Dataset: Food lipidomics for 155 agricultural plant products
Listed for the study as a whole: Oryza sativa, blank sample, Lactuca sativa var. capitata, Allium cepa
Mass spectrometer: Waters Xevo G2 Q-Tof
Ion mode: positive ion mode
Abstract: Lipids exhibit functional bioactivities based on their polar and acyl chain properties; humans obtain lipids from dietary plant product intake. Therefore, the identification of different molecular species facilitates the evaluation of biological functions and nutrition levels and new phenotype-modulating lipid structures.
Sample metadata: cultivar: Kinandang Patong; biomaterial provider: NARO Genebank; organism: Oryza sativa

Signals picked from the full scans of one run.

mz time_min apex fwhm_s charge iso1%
185.1184 2.46 9.5e2 24 - -
241.1388 2.46 8.3e2 2 - -
153.0926 2.46 6.6e2 10 - -
260.1506 2.47 9.4e2 3 - -
304.1763 2.47 7.2e2 5 - -
225.1456 2.47 6.6e2 5 - -
197.1173 2.47 1.1e3 9 - -
239.1275 2.47 1.0e3 2 - -
287.2290 2.47 6.7e2 2 - -
255.1226 2.47 6.2e2 7 - -
229.1457 2.48 1.4e3 12 - -
262.1623 2.48 1.3e3 5 - -
267.1505 2.48 1.1e3 2 - -
255.1957 2.48 7.8e2 6 - -
348.2890 2.48 6.1e2 2 - -
197.1564 2.48 6.1e2 3 - -
171.1497 2.48 1.3e3 33 - -
197.1522 2.48 7.2e2 7 - -
550.3851 2.49 1.1e3 3 1 55
313.2738 2.49 7.4e2 2 - -
153.0902 2.49 7.3e2 5 - -
151.0957 2.49 8.4e2 6 - -
269.1744 2.49 8.2e2 5 - -
271.2750 2.49 9.6e2 2 - -
199.1705 2.49 8.7e2 4 - -
213.1456 2.50 7.1e2 5 - -
137.0987 2.50 6.4e2 2 - -
353.3414 2.50 1.8e3 4 - -
288.1800 2.50 1.3e3 5 - -
139.0474 2.50 1.3e3 3 - -
269.1383 2.50 7.5e2 10 - -
251.1280 2.50 6.9e2 6 - -
304.1778 2.50 6.1e2 8 - -
274.1631 2.51 1.1e3 2 - -
318.1843 2.51 6.5e2 2 - -
251.1874 2.51 8.5e2 2 - -
221.1215 2.51 7.0e2 2 - -
271.1526 2.51 6.3e2 5 - -
171.1015 2.52 1.1e3 13 - -
271.2797 2.52 8.4e2 3 - -
281.2441 2.52 7.7e2 2 - -
283.2615 2.52 7.4e2 2 - -
267.1466 2.52 6.9e2 6 - -
496.3449 2.52 6.8e2 5 - -
280.1630 2.52 6.8e2 8 - -
255.1591 2.52 1.6e3 14 - -
391.2865 2.52 1.4e3 4 - -
246.1698 2.52 8.6e2 6 - -
225.1438 2.52 7.6e2 1 - -
187.0970 2.52 6.2e2 1 - -
260.1518 2.53 1.1e3 6 - -
283.1499 2.53 1.0e3 7 - -
239.1205 2.53 9.5e2 2 - -
269.2430 2.53 9.4e2 2 - -
211.0988 2.53 8.1e2 3 - -
171.1426 2.53 7.6e2 4 - -
165.0913 2.53 7.1e2 3 - -
225.1114 2.53 9.3e2 8 - -
163.1331 2.53 8.3e2 3 - -
253.1779 2.53 7.3e2 6 - -
155.0665 2.53 7.5e2 2 - -
111.0817 2.53 7.2e2 4 - -
441.3687 2.53 6.4e2 6 - -
293.1705 2.53 5.9e2 4 - -
282.2812 2.54 1.5e3 5 - -
237.1507 2.54 8.9e2 12 - -
667.5749 2.54 8.8e2 3 - -
256.2639 2.54 8.6e2 5 - -
198.1561 2.54 7.4e2 2 - -
139.0726 2.54 7.0e2 5 - -
566.3986 2.54 6.6e2 4 - -
282.2789 2.55 2.1e3 2 - -
369.2394 2.55 2.0e3 4 - -
376.3177 2.55 8.9e2 7 - -
237.1087 2.55 8.0e2 6 - -
243.1605 2.56 8.5e2 3 - -
155.0711 2.56 7.0e2 8 - -
187.1016 2.58 8.7e2 3 - -
185.1179 2.58 8.4e2 5 - -
213.1496 2.58 7.7e2 7 - -
674.4602 2.58 7.7e2 3 - -
211.0946 2.58 7.0e2 6 - -
269.2484 2.59 1.2e3 12 - -
311.2948 2.59 1.1e3 4 - -
271.1519 2.59 6.9e2 3 - -
538.3955 2.59 1.8e3 3 1 30
267.1227 2.59 1.1e3 3 - -
597.5094 2.59 7.2e2 2 - -
228.1286 2.59 6.9e2 7 - -
127.0781 2.59 6.5e2 7 - -
272.1563 2.59 6.3e2 7 - -
543.3510 2.60 1.5e3 4 1 37
239.1299 2.60 1.1e3 8 - -
227.2012 2.60 8.5e2 8 - -
352.3205 2.60 7.8e2 4 - -
115.0814 2.60 6.6e2 6 - -
283.2679 2.60 8.7e2 8 - -
130.1606 2.60 6.6e2 6 - -
246.1752 2.60 6.2e2 2 - -
293.1741 2.60 6.2e2 6 - -
197.1202 2.60 1.4e3 1 - -
538.3820 2.60 1.0e3 3 - -
151.1015 2.61 8.8e2 2 - -
253.1832 2.61 6.6e2 7 - -
271.2762 2.61 1.4e3 8 - -
363.3035 2.61 1.1e3 2 - -
594.3991 2.62 1.1e3 1 - -
211.0993 2.62 9.0e2 8 - -
735.5680 2.62 7.0e2 1 - -
119.0906 2.62 5.9e2 3 - -
243.1213 2.62 8.4e2 2 - -
211.1335 2.63 2.1e3 21 1 14
195.1215 2.63 9.5e2 5 - -
288.1823 2.63 9.1e2 4 - -
179.1066 2.63 7.7e2 7 - -
269.1754 2.63 7.7e2 11 - -
255.1212 2.63 6.4e2 2 - -
260.1482 2.63 9.4e2 3 - -
251.1875 2.63 8.3e2 4 - -
369.3107 2.63 8.2e2 3 - -
283.2882 2.64 8.8e2 3 - -
182.1902 2.64 7.0e2 4 - -
353.3404 2.64 7.0e2 4 - -
121.1255 2.64 9.3e2 2 - -
239.1264 2.64 8.7e2 3 - -
255.2003 2.64 7.2e2 6 - -
262.1637 2.64 7.0e2 4 - -
171.1476 2.65 1.7e3 4 - -
170.1306 2.65 1.7e3 12 - -
363.3093 2.65 1.4e3 5 - -
157.0885 2.65 9.7e2 2 - -
245.1393 2.65 8.8e2 3 - -
271.2727 2.65 1.5e3 5 - -
241.1435 2.65 1.1e3 4 - -
209.1181 2.65 1.1e3 12 - -
155.1110 2.65 9.9e2 3 - -
121.1220 2.65 7.5e2 5 - -
217.1036 2.65 7.1e2 3 - -
265.2511 2.65 6.1e2 4 - -
735.5750 2.66 1.7e3 3 - -
195.1378 2.66 9.8e2 4 - -
215.1311 2.66 7.4e2 5 - -
193.1440 2.66 7.2e2 5 - -
187.0940 2.66 6.9e2 4 - -
193.1235 2.66 6.4e2 4 - -
260.1527 2.68 1.3e3 3 - -
171.1018 2.68 9.5e2 3 - -
274.1698 2.68 6.6e2 4 - -
139.0517 2.69 1.0e3 3 - -
267.1656 2.69 8.7e2 4 - -
419.3125 2.69 6.2e2 11 - -
167.1088 2.69 1.2e3 3 - -
384.3512 2.69 7.7e2 2 - -
288.1852 2.69 6.5e2 3 - -
392.2927 2.70 6.9e2 4 - -
251.1853 2.70 1.4e3 3 - -
313.2740 2.70 7.5e2 6 - -
109.1023 2.70 7.2e2 3 - -
213.1473 2.71 1.1e3 6 - -
229.1544 2.71 1.1e3 5 - -
171.1036 2.71 1.0e3 11 - -
267.1233 2.71 6.3e2 2 - -
285.2100 2.71 5.9e2 2 - -
195.1373 2.71 1.0e3 4 - -
283.2641 2.71 8.9e2 3 - -
288.1772 2.72 1.1e3 5 - -
205.0867 2.72 1.1e3 17 - -
203.1256 2.72 8.9e2 1 - -
199.0989 2.72 7.6e2 14 - -
231.1597 2.72 6.3e2 2 - -
229.1882 2.72 6.2e2 2 - -
165.0941 2.72 6.1e2 2 - -
123.0816 2.72 1.4e3 16 - -
245.1394 2.72 8.8e2 3 - -
151.0962 2.72 6.9e2 7 - -
443.3577 2.72 6.9e2 3 - -
187.1272 2.72 6.6e2 2 - -
229.1094 2.72 6.4e2 1 - -
316.1721 2.72 6.1e2 2 - -
183.1030 2.73 1.8e3 18 - -
229.1442 2.73 1.0e3 7 - -
187.0984 2.73 9.2e2 3 - -
244.1587 2.73 6.9e2 2 - -
217.1090 2.73 6.7e2 10 - -
185.1186 2.73 1.2e3 3 - -
141.0925 2.73 9.3e2 12 - -
251.1700 2.73 8.1e2 2 - -
303.2299 2.73 8.0e2 1 - -
566.3763 2.73 7.2e2 5 - -
188.9588 2.73 2.0e3 9 - -
311.2949 2.73 1.2e3 8 - -
394.2140 2.73 8.8e2 1 - -
239.1281 2.73 7.3e2 8 - -
213.1518 2.74 8.9e2 2 - -
326.3036 2.74 8.6e2 2 - -
267.1470 2.74 8.4e2 3 - -
338.3426 2.74 1.5e3 8 - -
387.1423 2.74 1.1e3 4 - -
383.4030 2.74 9.7e2 2 - -
303.2230 2.75 1.4e3 2 - -
